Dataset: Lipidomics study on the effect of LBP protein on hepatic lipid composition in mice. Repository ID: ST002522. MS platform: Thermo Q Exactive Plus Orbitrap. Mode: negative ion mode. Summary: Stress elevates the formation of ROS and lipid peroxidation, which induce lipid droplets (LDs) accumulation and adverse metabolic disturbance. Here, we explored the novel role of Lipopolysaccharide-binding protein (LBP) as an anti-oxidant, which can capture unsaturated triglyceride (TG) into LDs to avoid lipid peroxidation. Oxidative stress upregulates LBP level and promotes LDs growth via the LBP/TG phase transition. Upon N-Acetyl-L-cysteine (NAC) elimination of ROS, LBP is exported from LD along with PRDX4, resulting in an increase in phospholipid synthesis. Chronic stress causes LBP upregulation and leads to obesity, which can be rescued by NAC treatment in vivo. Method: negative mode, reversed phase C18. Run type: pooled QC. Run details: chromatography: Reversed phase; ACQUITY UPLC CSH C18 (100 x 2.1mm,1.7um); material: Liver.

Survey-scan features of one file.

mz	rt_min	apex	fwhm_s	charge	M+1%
720.6480	14.90	7.8e4	7	-	-
698.6093	14.92	6.8e5	7	1	47
380.7117	14.92	5.9e5	14	-	-
262.8781	14.92	5.8e5	7	-	-
211.8810	14.92	5.0e5	12	-	-
588.6878	14.92	3.1e5	36	-	-
587.6873	14.92	1.2e5	29	-	-
862.6055	14.92	9.3e4	7	1	47
371.8986	14.92	9.2e4	84	-	-
794.6181	14.94	8.7e5	10	1	60
1419.9258	14.94	2.1e5	12	1	88
439.8856	14.97	1.0e5	84	-	-
1467.9227	15.01	3.0e5	15	1	86
804.5712	15.01	1.3e5	19	1	53
1535.9130	15.01	1.2e5	15	1	96
1491.9236	15.01	9.3e4	8	1	85
1469.9377	15.04	3.9e5	10	1	78
776.6336	15.04	1.2e5	6	-	-
725.6378	15.06	4.9e5	6	1	53
713.6373	15.08	4.7e5	6	1	46
1517.9378	15.10	7.3e5	7	1	90
1585.9260	15.10	2.1e5	7	1	98
666.6375	15.10	1.3e5	6	-	-
1653.9146	15.10	1.2e5	7	1	94
252.7759	15.10	7.4e4	4	-	-
223.0265	15.13	6.0e5	6	-	-
1618.3944	15.13	3.7e5	6	1	113
239.0579	15.13	3.1e5	6	-	-
313.0764	15.13	2.3e5	6	-	-
747.4753	15.13	9.5e4	7	2	91
297.0450	15.13	7.0e4	8	-	-
974.6423	15.15	6.3e5	7	1	61
882.7066	15.15	5.9e5	6	1	63
740.6736	15.15	2.4e5	7	1	43
909.7254	15.15	2.1e5	4	1	59
822.5803	15.15	1.3e5	10	1	45
918.7114	15.15	1.3e5	5	1	49
333.1332	15.17	1.9e5	104	1	21
1433.9422	15.17	1.2e5	7	1	79
229.8725	15.17	8.4e4	26	-	-
725.6377	15.20	4.6e5	5	-	-
219.8434	15.20	9.1e4	29	-	-
221.8406	15.20	7.2e4	28	-	-
380.7115	15.22	4.0e5	8	-	-
1521.9688	15.22	1.9e5	8	1	80
1369.9106	15.22	1.1e5	10	1	92
850.5558	15.22	8.8e4	5	1	50
830.5873	15.22	7.8e4	8	-	-
826.5557	15.22	7.0e4	30	1	50
1417.9076	15.24	3.0e5	8	1	78
1486.8987	15.24	7.8e4	7	-	-
239.9477	15.24	7.1e4	29	-	-
352.7052	15.26	5.2e5	7	-	-
354.7022	15.26	4.8e5	7	1	9
262.7671	15.26	4.6e5	7	-	-
260.7701	15.26	3.5e5	7	-	-
444.6404	15.26	3.5e5	10	-	-
264.7649	15.26	2.7e5	7	-	-
1499.9776	15.26	2.0e5	7	-	-
1561.9263	15.26	1.2e5	7	1	115
252.7761	15.26	1.1e5	5	-	-
266.7625	15.26	9.9e4	7	-	-
491.3563	15.26	9.9e4	25	-	-
1493.9386	15.29	4.8e5	7	1	89
446.6374	15.29	2.1e5	8	1	15
215.0179	15.29	1.9e5	385	-	-
1016.8019	15.29	9.3e4	5	-	-
298.8526	15.29	8.8e4	5	3	55
377.0833	15.29	8.6e4	23	-	-
390.9041	15.29	8.3e4	70	-	-
1511.9104	15.31	4.1e5	5	1	84
362.8730	15.31	2.1e5	60	1	26
390.8677	15.31	1.4e5	58	-	-
355.4849	15.31	1.3e5	7	-	-
355.7359	15.31	1.2e5	7	-	-
1505.8922	15.31	8.4e4	5	-	-
710.4671	15.33	1.6e5	5	2	92
1059.8093	15.33	1.2e5	7	1	81
1447.7390	15.38	2.5e5	8	-	-
267.1948	15.38	7.9e4	322	-	-
877.6582	15.38	7.7e4	19	-	-
361.9885	15.40	6.0e5	8	2	43
362.2392	15.40	5.2e5	8	-	-
1448.1703	15.40	3.0e5	8	-	-
362.0029	15.40	2.2e5	8	2	43
362.2537	15.40	1.9e5	8	-	-
868.7345	15.40	1.0e5	5	-	-
1545.9222	15.40	9.6e4	8	-	-
1485.9084	15.40	9.6e4	12	1	99
362.7411	15.40	9.1e4	8	-	-
227.0907	15.40	8.8e4	64	-	-
239.0578	15.42	7.0e5	5	-	-
1691.4140	15.42	4.7e5	4	1	147
313.0764	15.42	4.4e5	5	1	21
1697.4125	15.42	2.5e5	5	-	-
831.4537	15.42	2.4e5	8	1	51
225.0233	15.42	1.5e5	7	-	-
297.0451	15.42	1.4e5	4	-	-
1531.9113	15.42	1.1e5	10	1	98
1537.9266	15.45	3.5e5	18	1	88
680.6520	15.45	3.4e5	10	1	45
710.6625	15.45	1.7e5	5	1	38
1547.8761	15.45	1.5e5	11	1	73
818.7203	15.47	2.4e5	8	1	44
736.4820	15.49	2.2e5	8	2	118
368.4922	15.49	1.1e5	8	2	40
368.7430	15.49	1.1e5	7	-	-
267.1417	15.49	8.2e4	47	-	-
722.6628	15.51	7.9e5	7	1	44
1563.9420	15.51	2.1e5	12	1	86
1519.9545	15.51	1.5e5	10	1	87
1409.9391	15.51	1.1e5	10	1	84
229.9355	15.51	8.5e4	19	-	-
804.5700	15.54	3.2e5	7	1	51
844.7354	15.54	2.6e5	6	1	53
712.6341	15.54	1.7e5	6	-	-
926.6412	15.54	8.8e4	6	-	-
1435.9572	15.56	5.8e5	8	1	91
1457.9379	15.56	1.1e5	8	1	79
298.8527	15.56	9.6e4	12	-	-
1605.9109	15.56	7.5e4	19	1	110
1499.9828	15.58	9.1e5	14	1	81
242.9415	15.58	1.5e5	11	-	-
894.7510	15.58	8.2e4	8	1	78
352.7051	15.61	8.2e5	7	-	-
444.6403	15.61	7.2e5	10	-	-
260.7700	15.61	4.8e5	7	-	-
446.6372	15.61	3.9e5	10	1	13
316.9456	15.61	2.5e5	10	-	-
248.9590	15.61	2.2e5	11	-	-
1521.9670	15.61	1.9e5	8	1	85
394.8880	15.61	1.7e5	10	-	-
380.7115	15.61	1.6e5	7	-	-
587.6868	15.61	1.6e5	40	-	-
211.8809	15.61	1.5e5	7	-	-
299.9169	15.61	1.3e5	14	-	-
367.9041	15.61	1.3e5	10	-	-
266.7623	15.61	1.3e5	8	-	-
452.9196	15.61	1.1e5	8	-	-
310.9289	15.61	9.5e4	10	-	-
205.8379	15.61	9.4e4	6	-	-
377.0831	15.61	8.9e4	11	-	-
204.9386	15.61	8.5e4	19	-	-
492.1059	15.61	8.4e4	7	-	-
354.7021	15.63	7.1e5	7	1	10
262.7670	15.63	5.2e5	7	-	-
276.7972	15.63	4.6e5	7	-	-
264.7648	15.63	3.4e5	7	-	-
252.7759	15.63	2.0e5	7	-	-
384.9329	15.63	1.9e5	8	-	-
333.1331	15.63	1.2e5	11	-	-
378.9158	15.63	1.2e5	8	-	-
1371.9260	15.63	1.2e5	10	1	79
254.7730	15.63	1.1e5	7	-	-
239.9012	15.63	1.0e5	11	-	-
326.9012	15.63	9.8e4	10	-	-
358.6978	15.63	9.7e4	6	-	-
1461.9745	15.63	9.5e4	8	1	83
256.9532	15.63	8.9e4	11	-	-
494.1026	15.63	7.5e4	7	-	-
219.8434	15.63	7.4e4	8	-	-
207.8350	15.63	7.1e4	5	-	-
1397.9410	15.65	8.9e5	8	1	83
1767.4303	15.65	7.4e5	4	1	85
239.0578	15.65	6.3e5	6	-	-
313.0764	15.65	4.3e5	7	-	-
1765.4309	15.65	3.3e5	4	-	-
1419.9233	15.65	1.9e5	8	1	75
224.0254	15.65	1.5e5	11	-	-
297.0450	15.65	1.4e5	7	-	-
225.0233	15.65	1.3e5	7	-	-
314.0759	15.65	8.6e4	5	-	-
1445.9384	15.67	8.2e5	7	1	88
1513.9260	15.67	1.6e5	5	1	108
208.0634	15.67	7.8e4	22	-	-
711.4741	15.70	9.3e4	8	2	85
1487.9206	15.70	7.1e4	17	1	89
1539.9410	15.72	2.7e5	14	1	100
920.7655	15.74	2.2e5	5	1	63
1449.7577	15.74	1.9e5	8	1	74
362.7578	15.74	1.1e5	8	-	-
1533.9223	15.74	9.1e4	11	1	87
724.4826	15.76	7.5e5	8	2	79
362.4923	15.76	3.4e5	8	2	43
362.7432	15.76	3.1e5	8	-	-
362.5069	15.76	1.2e5	8	2	45
301.5444	15.79	1.5e5	7	-	-
946.7841	15.79	1.3e5	7	-	-
1549.8940	15.79	1.2e5	11	1	84
215.0202	15.81	1.9e5	363	-	-
1497.9680	15.83	7.7e5	10	1	94
223.0265	15.86	6.9e5	6	-	-
239.0579	15.86	3.0e5	7	-	-
313.0765	15.86	2.1e5	7	-	-
1565.9578	15.86	1.0e5	10	1	123
1502.0005	15.88	4.4e5	10	1	96
1437.9718	15.88	2.6e5	8	1	95
737.4901	15.88	1.8e5	13	2	92
232.9293	15.88	1.5e5	60	-	-
1411.9579	15.88	1.2e5	8	1	93
